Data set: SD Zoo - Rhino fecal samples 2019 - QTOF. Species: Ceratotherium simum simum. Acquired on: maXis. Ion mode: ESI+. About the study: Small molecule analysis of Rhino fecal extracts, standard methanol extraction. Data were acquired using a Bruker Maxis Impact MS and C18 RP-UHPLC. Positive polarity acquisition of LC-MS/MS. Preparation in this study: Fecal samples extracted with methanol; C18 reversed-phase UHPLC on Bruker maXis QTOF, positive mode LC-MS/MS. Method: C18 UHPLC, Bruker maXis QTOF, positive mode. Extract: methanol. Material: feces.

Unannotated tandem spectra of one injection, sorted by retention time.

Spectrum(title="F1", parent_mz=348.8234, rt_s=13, mz=[112.897,114.893,164.930,180.904,196.879,198.878,212.852,214.851,216.852,218.863,234.837,252.843], intensity=[19.7,4.2,4.9,15.9,63.2,9.7,100.0,13.7,1.9,7.1,10.3,1.7])

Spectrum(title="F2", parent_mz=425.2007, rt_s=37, mz=[148.078,153.045,211.096,212.088,247.062,307.090,307.136,363.171,425.199], intensity=[4.5,4.5,6.4,5.6,5.5,5.1,13.4,8.9,100.0])

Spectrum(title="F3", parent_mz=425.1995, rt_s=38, mz=[181.064,182.078,222.077,229.063,307.138,363.167,425.201], intensity=[4.4,8.6,4.4,5.2,10.7,12.8,100.0])

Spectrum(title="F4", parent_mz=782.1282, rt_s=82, mz=[144.081,145.086,161.109,162.109,383.077,622.026], intensity=[100.0,14.0,16.4,3.8,2.7,19.4])

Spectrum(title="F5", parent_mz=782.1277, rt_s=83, mz=[144.082,145.087,161.108,162.109,622.031,623.029], intensity=[100.0,7.4,23.1,2.3,14.4,3.0])

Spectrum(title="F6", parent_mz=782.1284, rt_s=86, mz=[117.067,143.074,144.081,145.084,155.059,161.108,162.110,594.077,622.029,623.034,624.022], intensity=[1.7,3.4,100.0,9.3,1.5,12.7,1.8,1.1,18.1,3.2,1.3])

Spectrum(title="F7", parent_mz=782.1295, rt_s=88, mz=[143.074,144.082,145.085,161.108,622.031,623.032], intensity=[1.1,100.0,11.9,15.0,17.1,2.8])

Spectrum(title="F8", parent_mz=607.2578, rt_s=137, mz=[128.072,140.071,193.098,239.105,249.088,257.114,267.097,275.127,285.111,338.134,346.151,374.154,501.218,561.244], intensity=[14.9,93.8,13.9,24.7,26.9,100.0,68.2,47.4,14.2,24.8,14.6,17.2,17.1,12.6])

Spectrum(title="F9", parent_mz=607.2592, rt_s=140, mz=[140.071,199.108,213.088,229.118,239.102,241.081,249.088,257.114,267.099,275.125,338.134,374.156,483.212,501.219], intensity=[100.0,31.5,26.7,15.8,43.8,19.0,33.0,72.7,89.9,52.1,43.1,24.2,15.6,21.0])

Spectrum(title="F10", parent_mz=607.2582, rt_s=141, mz=[112.076,140.072,199.108,213.086,221.094,239.103,249.088,257.114,267.099,275.123,285.108,338.134,483.207,501.219], intensity=[14.0,100.0,33.9,34.0,19.5,39.0,24.5,71.8,63.2,47.2,18.2,33.1,16.2,19.7])

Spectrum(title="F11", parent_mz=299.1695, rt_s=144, mz=[79.053,84.082,94.068,110.070,110.093,115.005,153.103,154.106,164.030,164.078,182.090,197.054,281.155,299.173], intensity=[7.2,6.1,6.3,12.0,7.7,5.9,9.4,6.6,5.9,14.9,6.0,7.8,9.4,100.0])

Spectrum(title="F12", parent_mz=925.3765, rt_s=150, mz=[188.092,216.088,217.119,241.123,259.129,260.132,288.107,433.180,434.180,475.194,546.234,673.285,691.304,692.303], intensity=[11.1,9.2,35.0,14.3,100.0,16.1,5.6,29.9,7.1,7.3,8.4,7.3,30.0,9.8])

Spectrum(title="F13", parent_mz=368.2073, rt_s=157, mz=[83.050,84.082,101.059,110.071,128.070,164.073,192.066,223.121,236.132,250.144,268.153,292.120,366.144,368.205], intensity=[9.4,10.3,10.2,12.6,10.2,11.7,13.6,23.0,12.2,17.0,19.3,21.3,12.4,100.0])

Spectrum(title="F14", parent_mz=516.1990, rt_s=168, mz=[138.052,148.076,156.078,206.080,267.119,295.109,296.107,312.116,313.119,314.121,315.127,339.097,340.101,514.273], intensity=[2.6,3.6,5.9,2.9,5.4,13.3,2.7,2.5,100.0,22.9,4.0,27.5,6.8,4.3])

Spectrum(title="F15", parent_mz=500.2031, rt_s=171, mz=[122.060,140.072,146.061,148.076,168.067,174.054,285.123,287.139,313.121,315.135,323.102,341.112,342.119,498.279], intensity=[16.1,100.0,22.3,44.8,19.2,56.2,13.0,32.6,52.7,36.2,14.3,63.7,21.7,14.0])

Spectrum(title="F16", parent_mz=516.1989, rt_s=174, mz=[110.072,148.076,156.078,166.049,267.115,295.109,296.108,313.119,314.123,315.129,339.099,340.103,454.198,514.273], intensity=[4.9,8.1,3.6,3.1,5.6,13.3,2.5,100.0,23.1,2.8,20.4,5.2,4.0,5.7])

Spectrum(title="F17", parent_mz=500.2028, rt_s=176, mz=[122.060,140.072,146.061,147.066,148.077,149.080,156.078,168.067,174.056,287.140,313.119,315.133,316.137,456.213], intensity=[13.5,78.5,47.5,20.4,100.0,12.8,12.0,69.5,11.2,60.9,20.7,42.2,11.2,14.6])

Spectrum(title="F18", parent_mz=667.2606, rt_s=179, mz=[182.081,208.097,209.101,271.114,273.124,287.139,301.121,303.136,305.151,319.130,320.134,321.146,331.129,349.139], intensity=[18.9,35.6,11.7,11.1,41.9,35.2,25.0,9.8,17.6,100.0,24.0,23.3,22.3,62.5])

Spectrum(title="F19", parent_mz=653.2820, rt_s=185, mz=[140.071,142.087,148.076,164.072,182.082,208.099,261.123,287.140,303.135,313.120,321.145,322.148,323.157,329.153], intensity=[50.8,59.0,36.9,41.4,92.2,18.0,20.5,75.0,72.4,22.2,100.0,26.0,20.1,20.6])

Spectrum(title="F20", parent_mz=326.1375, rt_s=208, mz=[122.061,136.076,137.080,146.061,147.069,148.075,164.071,165.075,182.081,243.113,247.076,256.122,261.124,303.134], intensity=[2.9,41.9,4.6,15.5,10.6,4.7,100.0,13.1,12.3,4.9,5.7,3.9,6.6,4.0])

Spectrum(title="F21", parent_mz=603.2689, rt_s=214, mz=[227.060,228.063,245.070,246.074,263.081,264.085,265.085,281.092,415.164,416.167,417.168,433.175], intensity=[21.5,2.1,40.9,3.8,55.7,5.2,1.2,3.6,100.0,21.0,4.0,4.5])

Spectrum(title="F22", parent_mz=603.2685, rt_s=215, mz=[227.059,228.064,245.070,246.073,247.072,263.081,264.085,281.092,415.164,416.168,417.170,419.166,433.174,434.177], intensity=[22.0,1.7,37.7,5.0,1.6,57.2,5.5,4.2,100.0,19.5,5.9,2.9,4.3,1.6])

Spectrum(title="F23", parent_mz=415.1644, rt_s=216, mz=[84.082,189.043,209.049,227.060,228.064,245.071,246.074,263.081,264.086,265.083,281.089,412.234,413.259,415.169], intensity=[3.9,4.3,17.3,57.4,5.2,100.0,9.2,65.7,8.3,3.9,3.4,3.4,7.5,8.2])

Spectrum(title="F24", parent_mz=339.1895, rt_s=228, mz=[100.077,126.095,136.076,137.081,138.090,161.098,164.072,165.075,182.083,260.168,278.175,296.222,323.090,324.097], intensity=[2.6,2.7,39.5,2.7,2.4,2.6,100.0,9.4,11.9,4.4,2.7,3.4,11.5,3.3])

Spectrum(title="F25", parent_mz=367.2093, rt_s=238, mz=[79.056,81.070,84.081,95.085,107.090,123.044,124.078,175.113,304.191,349.199,351.210,365.195,365.245,367.210], intensity=[1.7,1.9,2.2,2.0,1.3,2.2,1.7,1.4,1.6,2.4,1.5,3.6,2.8,100.0])

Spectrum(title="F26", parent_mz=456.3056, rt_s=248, mz=[83.049,104.071,146.093,147.095,147.115,159.115,331.132,332.129,438.297,439.303,440.268,453.293,454.300,456.306], intensity=[3.4,4.1,100.0,6.7,5.7,4.7,6.9,5.7,9.8,3.8,5.1,6.4,7.9,72.9])

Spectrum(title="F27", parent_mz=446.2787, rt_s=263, mz=[107.050,109.101,133.065,136.063,137.048,142.087,145.067,159.118,160.097,171.081,265.121,407.294,444.346,446.276], intensity=[7.1,6.8,31.2,100.0,13.8,9.2,14.8,12.6,38.2,13.7,8.2,6.3,11.7,33.4])

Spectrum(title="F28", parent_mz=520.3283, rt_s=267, mz=[105.073,119.086,124.077,136.065,145.101,159.118,187.148,199.149,244.169,402.270,420.275,517.310,518.321,520.328], intensity=[1.9,1.9,1.9,1.9,2.0,2.6,2.1,2.4,2.4,3.6,4.8,3.3,3.1,100.0])

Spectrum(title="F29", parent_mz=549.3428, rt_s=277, mz=[227.153,285.160,299.176,300.184,301.188,302.192,352.240,424.259,425.268,426.271,427.267,546.348,547.355,549.344], intensity=[2.3,1.6,47.7,100.0,19.7,1.7,1.3,11.4,17.4,7.1,2.0,2.5,3.9,29.8])

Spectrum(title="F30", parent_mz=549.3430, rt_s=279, mz=[159.118,253.141,257.167,299.178,300.184,301.189,302.192,424.259,425.266,426.275,511.300,546.340,547.358,549.343], intensity=[3.6,2.2,2.4,50.9,100.0,19.6,3.6,14.2,20.9,10.2,2.9,6.2,11.4,40.1])

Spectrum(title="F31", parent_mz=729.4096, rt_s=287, mz=[269.107,270.110,287.117,288.120,305.128,306.132,307.132,323.139,499.258,500.262,501.265,503.252,517.268,518.268], intensity=[10.8,1.4,16.4,2.1,42.6,5.8,1.1,3.2,100.0,26.4,5.1,1.5,3.3,1.2])

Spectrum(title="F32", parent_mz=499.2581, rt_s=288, mz=[231.092,251.096,257.108,269.107,270.109,287.117,288.119,305.127,306.132,323.137,368.261,386.270,404.279,499.257], intensity=[3.1,6.9,2.7,42.7,6.0,64.0,8.1,100.0,15.9,6.6,4.4,7.5,8.0,12.5])

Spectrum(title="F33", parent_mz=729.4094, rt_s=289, mz=[253.138,269.108,287.114,288.123,305.128,306.130,323.138,323.182,385.190,499.259,500.261,501.298,726.414,729.419], intensity=[5.6,12.5,14.1,4.9,58.1,7.3,8.0,4.9,4.0,100.0,25.0,4.2,4.4,4.4])

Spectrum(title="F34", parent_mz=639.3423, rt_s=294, mz=[275.200,291.169,323.185,324.188,339.147,341.156,357.159,358.163,367.218,389.065,636.415,637.284,637.413,639.349], intensity=[7.9,13.7,50.6,11.1,21.2,6.0,100.0,18.2,6.1,9.4,7.2,6.1,9.2,8.1])

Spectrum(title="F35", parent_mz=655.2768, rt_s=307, mz=[95.086,109.067,123.046,275.199,277.146,277.219,284.129,351.215,355.094,597.268,652.425,653.349,653.405,655.277], intensity=[6.0,8.1,5.4,8.9,5.3,6.3,4.9,5.1,5.0,5.0,6.2,8.1,8.5,100.0])

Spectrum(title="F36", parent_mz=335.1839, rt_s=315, mz=[81.071,93.071,123.081,142.080,145.103,159.082,159.116,167.071,185.138,320.233,333.202,335.183], intensity=[5.1,4.6,4.8,5.1,4.9,4.6,6.5,5.3,7.8,5.1,11.3,100.0])

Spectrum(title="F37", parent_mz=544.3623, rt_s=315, mz=[123.043,135.118,145.103,181.084,209.077,218.117,237.110,275.203,422.241,426.302,444.314,541.370,542.314,544.363], intensity=[2.3,2.1,1.8,2.4,2.3,3.0,2.1,1.8,2.4,3.5,4.3,2.1,2.3,100.0])

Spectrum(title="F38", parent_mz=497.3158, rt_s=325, mz=[105.071,109.100,119.085,123.043,123.117,137.058,139.039,145.101,147.117,195.101,228.102,494.303,495.251,495.315], intensity=[63.3,66.7,55.1,72.4,76.8,71.5,56.5,61.8,98.0,54.6,58.9,62.3,87.4,100.0])

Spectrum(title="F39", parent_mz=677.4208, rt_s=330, mz=[327.226,334.202,335.217,350.207,365.192,367.174,369.188,371.225,438.218,659.402,674.406,674.451,675.406,677.421], intensity=[4.8,4.5,4.6,6.7,5.3,7.0,5.4,4.7,4.7,8.5,9.4,5.4,28.5,100.0])

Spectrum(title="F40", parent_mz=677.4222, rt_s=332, mz=[119.088,133.101,333.208,335.221,337.232,343.150,351.210,365.227,367.206,656.399,660.424,674.448,675.405,677.424], intensity=[4.3,5.9,7.2,4.1,8.1,4.3,7.6,9.2,14.7,4.1,5.3,6.2,24.3,100.0])

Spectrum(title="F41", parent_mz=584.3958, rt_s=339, mz=[155.110,161.133,218.121,230.118,272.167,466.329,484.338,497.291,499.305,515.311,533.313,581.359,582.357,584.394], intensity=[1.3,1.6,1.3,1.4,2.1,2.0,2.5,2.7,2.3,2.1,2.9,2.2,2.4,100.0])

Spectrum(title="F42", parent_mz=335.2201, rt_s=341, mz=[84.082,105.069,145.103,147.118,256.142,264.125,265.142,277.106,333.203,335.219], intensity=[2.1,2.1,2.1,3.0,4.6,2.2,2.0,2.7,6.2,100.0])

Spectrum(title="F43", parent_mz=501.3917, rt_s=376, mz=[123.044,123.079,125.097,148.075,181.084,195.102,215.179,223.145,225.074,237.109,498.326,499.288,499.372,501.392], intensity=[5.3,5.3,6.8,4.5,6.9,6.4,5.0,5.3,4.4,8.9,7.8,8.0,11.7,100.0])

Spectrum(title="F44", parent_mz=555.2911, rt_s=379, mz=[123.042,137.061,195.108,237.112,242.107,249.185,311.149,423.253,467.244,469.254,496.285,553.255,553.376,555.297], intensity=[3.8,2.6,3.1,4.1,2.5,2.4,3.3,3.3,6.3,2.5,6.7,5.0,4.9,100.0])

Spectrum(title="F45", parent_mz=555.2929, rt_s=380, mz=[123.042,145.099,147.119,177.131,238.113,267.119,295.154,424.270,467.240,496.288,553.239,553.280,553.349,555.297], intensity=[8.0,5.5,5.9,4.5,3.7,4.4,4.2,4.3,4.8,10.2,4.2,3.8,7.3,100.0])

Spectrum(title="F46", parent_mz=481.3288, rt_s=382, mz=[81.071,121.101,133.102,145.102,177.090,179.068,187.149,189.164,195.103,209.079,237.112,478.328,479.312,481.330], intensity=[7.6,14.4,7.6,7.7,7.0,7.4,7.3,9.2,7.4,7.2,11.0,9.8,71.3,100.0])

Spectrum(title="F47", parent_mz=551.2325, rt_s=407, mz=[123.041,449.292,479.248,480.248,492.223,492.250,493.257,507.232,508.237,520.245,521.251,522.264,523.252,533.248], intensity=[33.7,42.3,100.0,58.2,84.9,95.9,50.2,35.1,44.2,43.3,92.3,46.9,89.7,44.2])

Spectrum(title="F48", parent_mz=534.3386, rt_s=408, mz=[123.041,133.087,177.118,197.077,271.110,283.176,495.306,507.243,509.238,509.318,519.244,531.343,532.334,534.338], intensity=[3.6,2.7,2.2,2.4,2.2,2.2,6.9,3.7,3.7,2.3,2.3,4.3,2.4,100.0])

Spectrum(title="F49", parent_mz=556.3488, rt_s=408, mz=[123.043,133.085,144.067,465.222,495.274,523.268,524.276,525.286,526.285,535.268,553.281,554.284,554.383,556.350], intensity=[3.0,2.5,8.6,2.0,3.0,11.3,6.4,7.0,3.0,3.5,100.0,65.0,2.2,54.9])

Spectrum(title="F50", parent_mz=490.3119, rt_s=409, mz=[89.060,95.088,123.043,123.079,133.085,134.095,137.061,149.099,239.122,406.229,471.314,487.298,487.810,490.311], intensity=[4.7,2.4,6.1,2.8,3.5,3.0,2.4,2.7,2.9,2.5,2.9,3.1,2.9,100.0])

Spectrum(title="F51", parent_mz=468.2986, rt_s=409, mz=[89.063,133.089,147.117,159.117,175.149,177.113,177.166,187.144,201.164,221.118,381.198,465.291,465.795,468.299], intensity=[4.9,7.0,5.2,6.3,7.3,7.1,5.0,5.5,6.7,4.5,4.6,5.1,5.0,100.0])

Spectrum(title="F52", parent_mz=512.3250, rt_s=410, mz=[89.061,133.086,161.135,165.089,175.148,177.117,181.083,193.086,205.124,237.110,312.290,425.230,509.320,512.325], intensity=[2.3,2.4,2.6,3.9,2.7,2.2,2.2,2.2,2.6,2.5,2.7,3.6,3.2,100.0])

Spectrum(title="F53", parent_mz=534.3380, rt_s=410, mz=[123.041,137.059,435.179,465.266,493.321,495.309,496.309,507.243,508.210,509.220,531.279,531.338,532.341,534.336], intensity=[4.7,3.4,4.7,6.8,5.1,18.9,3.4,4.5,41.9,13.2,3.3,3.5,5.0,100.0])

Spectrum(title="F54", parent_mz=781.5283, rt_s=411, mz=[115.039,179.066,269.138,269.169,323.147,337.127,393.223,425.221,781.528], intensity=[0.7,0.7,0.7,0.8,0.7,0.7,0.9,0.7,100.0])

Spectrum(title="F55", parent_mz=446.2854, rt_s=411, mz=[89.059,109.099,119.085,123.079,131.087,157.099,159.118,161.133,171.118,175.150,189.165,203.179,425.336,446.284], intensity=[17.8,11.9,10.7,12.6,12.7,19.2,27.9,11.9,13.7,19.8,12.5,13.1,14.9,100.0])

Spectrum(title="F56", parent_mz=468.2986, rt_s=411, mz=[109.099,119.086,121.101,123.077,133.089,147.117,173.130,175.149,187.148,189.168,207.104,235.131,465.331,468.299], intensity=[8.9,11.8,8.7,8.8,9.8,10.1,9.0,11.1,11.0,8.8,8.6,12.1,11.5,100.0])

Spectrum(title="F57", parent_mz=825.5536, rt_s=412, mz=[159.029,181.085,211.093,311.141,341.204,369.233,425.221,823.415,823.517,823.558,825.555], intensity=[0.9,1.1,0.9,1.2,1.1,1.2,0.9,1.4,1.2,1.1,100.0])

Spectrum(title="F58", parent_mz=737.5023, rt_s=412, mz=[123.040,137.061,184.126,211.092,259.147,293.215,294.210,295.163,377.204,423.188,734.458,734.536,735.484,737.503], intensity=[1.1,1.0,1.0,1.1,1.0,1.0,1.0,1.1,0.9,0.9,1.9,1.3,1.9,100.0])

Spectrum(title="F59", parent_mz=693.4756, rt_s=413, mz=[123.042,181.078,251.126,317.169,375.180,397.175,477.294,547.283,549.287,656.408,690.401,691.425,693.475], intensity=[2.0,1.2,1.2,1.2,1.2,1.3,1.3,1.2,1.2,1.2,2.2,2.2,100.0])

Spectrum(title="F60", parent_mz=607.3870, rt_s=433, mz=[121.102,123.043,133.083,137.060,171.113,218.123,311.145,321.241,322.249,343.226,604.402,605.390,605.418,607.385], intensity=[6.7,7.6,4.9,5.9,8.1,4.9,8.5,21.6,9.6,5.3,5.9,15.6,18.1,100.0])

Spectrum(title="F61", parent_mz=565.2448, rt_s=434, mz=[267.124,321.240,461.233,477.273,478.226,492.213,495.278,523.270,524.275,537.253,562.397,563.231,563.359,565.246], intensity=[7.3,5.4,5.5,5.8,4.8,6.1,10.8,86.0,16.0,6.9,6.1,5.7,87.1,100.0])

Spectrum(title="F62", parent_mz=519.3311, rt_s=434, mz=[95.085,113.060,121.103,123.043,133.098,137.055,197.081,237.113,479.308,481.356,517.369,519.334], intensity=[4.9,5.0,5.1,6.1,5.0,5.2,4.6,12.4,13.0,13.3,41.0,100.0])

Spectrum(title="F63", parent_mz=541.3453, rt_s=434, mz=[123.041,177.091,179.066,193.079,237.112,239.092,267.120,295.153,481.365,538.257,538.327,539.258,539.305,541.346], intensity=[5.5,5.8,6.3,6.4,10.5,5.5,7.2,8.5,19.9,10.4,7.6,13.9,6.4,100.0])

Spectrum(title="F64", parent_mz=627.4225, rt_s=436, mz=[123.043,237.111,253.105,333.208,351.215,352.221,537.238,547.231,575.229,607.258,624.030,625.270,625.413,627.424], intensity=[7.9,7.7,7.1,9.3,100.0,30.7,8.9,9.4,15.3,21.4,21.6,35.9,11.1,77.8])

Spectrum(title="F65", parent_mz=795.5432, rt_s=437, mz=[123.043,123.096,125.100,141.020,309.167,321.242,343.222,353.177,395.203,463.325,792.419,793.357,793.429,795.544], intensity=[4.1,1.8,2.2,1.8,1.8,2.3,3.4,1.7,1.8,2.3,1.7,1.7,2.2,100.0])

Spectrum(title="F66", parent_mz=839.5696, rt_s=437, mz=[123.041,221.113,343.231,383.167,401.185,463.327,523.282,839.569], intensity=[4.1,2.8,4.9,2.6,2.9,4.8,2.8,100.0])

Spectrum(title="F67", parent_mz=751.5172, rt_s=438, mz=[195.100,277.140,293.161,309.205,311.146,323.145,343.222,694.521,749.448,749.549,751.519], intensity=[2.5,1.7,1.7,1.7,2.5,1.7,2.7,1.6,2.7,2.5,100.0])

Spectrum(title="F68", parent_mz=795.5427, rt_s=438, mz=[123.041,222.190,271.110,321.242,337.161,343.225,353.156,357.156,379.175,427.194,793.404,793.491,793.550,795.545], intensity=[2.9,1.6,1.7,3.2,1.9,6.1,2.3,1.8,1.6,1.6,2.5,1.6,2.6,100.0])

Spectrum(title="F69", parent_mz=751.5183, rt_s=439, mz=[137.058,180.080,181.084,266.143,345.164,421.207,455.343,463.324,749.542,751.516], intensity=[2.6,1.9,2.0,1.9,1.9,2.4,3.1,2.7,3.6,100.0])

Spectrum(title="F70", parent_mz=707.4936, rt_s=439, mz=[123.041,181.089,197.080,209.080,237.110,295.164,340.239,343.222,344.227,363.204,369.195,704.489,705.497,707.490], intensity=[2.7,2.1,2.1,3.4,2.7,2.2,2.1,5.8,2.7,2.5,2.8,4.1,5.6,100.0])

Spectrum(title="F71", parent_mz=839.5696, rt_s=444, mz=[123.045,211.093,311.157,343.225,349.195,417.204,837.558,839.571], intensity=[6.2,5.0,7.3,5.7,5.2,7.9,6.4,100.0])

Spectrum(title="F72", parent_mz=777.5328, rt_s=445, mz=[255.123,401.182,774.508,775.486,777.532], intensity=[4.5,3.2,3.4,4.4,100.0])

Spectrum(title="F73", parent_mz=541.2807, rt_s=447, mz=[123.043,181.085,237.109,283.264,284.264,295.151,340.321,341.320,453.231,465.225,466.222,538.253,539.257,541.280], intensity=[4.5,5.2,8.3,9.4,4.1,3.8,27.9,6.3,3.7,8.6,5.8,54.7,21.7,100.0])

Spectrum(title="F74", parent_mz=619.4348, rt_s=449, mz=[121.024,290.925,331.952,351.964,393.971,413.977,415.972,455.986,475.994,477.992,540.006,541.004,558.017,619.440], intensity=[12.0,7.8,13.1,7.3,16.4,10.1,10.7,16.0,24.0,40.6,100.0,7.8,21.1,92.4])

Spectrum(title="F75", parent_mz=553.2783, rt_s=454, mz=[123.041,197.076,207.100,223.096,367.173,466.225,491.253,525.291,533.250,535.255,536.261,550.250,551.266,553.281], intensity=[5.0,6.1,3.8,5.5,3.8,4.3,9.3,5.5,7.3,5.0,4.1,4.7,74.1,100.0])

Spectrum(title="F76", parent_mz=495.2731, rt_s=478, mz=[95.085,105.069,109.103,161.135,175.149,179.069,189.163,193.083,237.107,323.146,393.349,441.215,493.335,495.277], intensity=[11.1,8.9,8.4,14.3,19.2,11.5,9.4,13.0,14.0,8.3,8.9,20.5,11.1,100.0])

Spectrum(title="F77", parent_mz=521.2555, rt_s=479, mz=[433.204,434.253,448.227,449.269,450.284,462.243,463.246,478.240,492.217,493.258,494.261,506.237,519.260,521.255], intensity=[0.8,1.1,1.1,3.6,0.7,5.7,1.5,0.7,0.8,3.8,0.8,0.8,12.9,100.0])

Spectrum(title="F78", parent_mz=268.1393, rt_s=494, mz=[188.084,195.089,197.105,202.099,203.108,209.106,211.123,216.098,217.122,218.132,223.104,224.112,231.121,238.129], intensity=[18.6,22.1,16.8,52.5,35.0,44.7,14.5,24.3,20.8,13.4,37.3,19.6,19.7,100.0])

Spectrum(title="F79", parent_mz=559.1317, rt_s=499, mz=[123.040,137.056,181.086,209.080,225.061,237.109,295.122,295.154,301.063,301.214,539.237,557.254,557.293,559.130], intensity=[8.1,10.4,9.5,10.1,9.2,13.5,5.3,6.2,5.3,7.6,9.5,14.2,11.8,100.0])

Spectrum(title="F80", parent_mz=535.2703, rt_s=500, mz=[435.222,435.254,436.265,437.268,447.218,449.235,463.285,476.260,506.234,507.279,508.248,509.291,510.299,535.271], intensity=[2.3,1.3,2.0,3.6,1.8,3.5,3.4,4.5,1.4,3.9,3.0,9.1,2.4,100.0])

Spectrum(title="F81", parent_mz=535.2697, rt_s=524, mz=[97.064,113.058,123.044,137.059,181.080,195.100,197.077,235.131,237.113,249.108,282.283,533.269,533.414,535.270], intensity=[4.1,4.9,15.5,5.3,4.7,4.3,7.1,4.2,4.7,4.9,7.3,6.0,4.6,100.0])

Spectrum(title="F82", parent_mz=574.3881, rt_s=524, mz=[121.064,123.043,137.060,181.084,191.030,193.084,195.102,197.080,211.093,223.097,237.109,267.123,325.161,574.386], intensity=[10.1,10.0,11.2,12.1,7.9,5.9,10.6,5.9,10.5,11.9,6.5,5.7,8.5,100.0])

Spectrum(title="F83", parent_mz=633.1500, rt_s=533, mz=[123.040,137.058,181.084,197.080,209.078,223.065,225.054,237.108,329.157,329.241,355.070,357.073,631.440,633.149], intensity=[5.7,5.3,5.8,4.1,5.4,5.6,4.0,6.3,4.9,4.5,4.6,8.9,4.7,100.0])

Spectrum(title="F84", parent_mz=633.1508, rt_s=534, mz=[123.042,137.058,181.078,183.066,193.085,197.079,267.115,295.154,299.067,325.157,329.154,329.238,367.185,633.151], intensity=[8.0,7.1,3.6,3.5,4.0,5.3,6.2,3.4,4.3,3.3,4.4,4.6,3.3,100.0])

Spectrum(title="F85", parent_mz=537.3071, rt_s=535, mz=[123.043,179.106,181.085,193.087,195.100,209.079,223.091,235.131,249.110,291.155,307.155,337.162,535.273,537.311], intensity=[10.7,8.4,10.6,5.7,5.2,10.1,7.6,6.5,6.0,5.3,7.5,6.8,60.6,100.0])

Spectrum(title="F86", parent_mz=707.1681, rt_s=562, mz=[123.042,137.057,197.080,237.109,281.136,287.006,321.167,323.152,355.067,356.074,357.070,361.026,705.387,707.168], intensity=[3.6,2.8,2.4,3.6,2.1,1.9,2.0,3.5,2.2,2.0,4.4,2.2,2.0,100.0])

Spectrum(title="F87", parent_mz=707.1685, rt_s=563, mz=[123.043,137.058,181.120,197.078,237.106,253.105,295.152,301.061,355.071,356.072,357.069,357.145,705.369,707.169], intensity=[2.4,2.6,1.9,2.6,2.4,1.5,2.1,1.6,2.8,1.9,4.4,1.9,2.1,100.0])

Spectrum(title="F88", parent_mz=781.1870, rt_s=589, mz=[137.058,237.112,251.128,267.117,295.156,299.065,311.145,351.179,355.071,357.066,371.096,379.171,381.185,781.185], intensity=[4.2,4.7,4.0,3.2,3.2,3.1,4.3,4.3,7.0,4.4,3.1,3.0,3.7,100.0])

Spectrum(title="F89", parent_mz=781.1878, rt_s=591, mz=[123.042,165.092,181.086,193.087,197.078,237.110,253.142,255.119,295.156,355.067,395.218,421.215,779.411,781.189], intensity=[5.3,4.9,3.7,4.1,3.7,6.6,4.7,3.7,5.0,5.0,5.9,4.3,3.8,100.0])

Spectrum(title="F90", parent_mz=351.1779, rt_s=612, mz=[123.042,179.070,193.083,209.079,223.094,235.094,236.097,237.110,251.127,291.120,293.137,294.140,349.178,351.176], intensity=[18.1,10.8,12.6,9.0,12.0,88.2,12.5,31.8,11.2,12.8,100.0,14.1,23.3,55.0])

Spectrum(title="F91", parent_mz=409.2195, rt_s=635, mz=[123.041,137.058,177.090,179.068,179.107,181.085,193.085,195.100,223.094,237.110,291.155,351.179,407.205,409.218], intensity=[33.6,19.1,19.8,57.9,19.0,17.5,26.4,21.2,22.2,100.0,19.2,42.1,37.5,63.6])
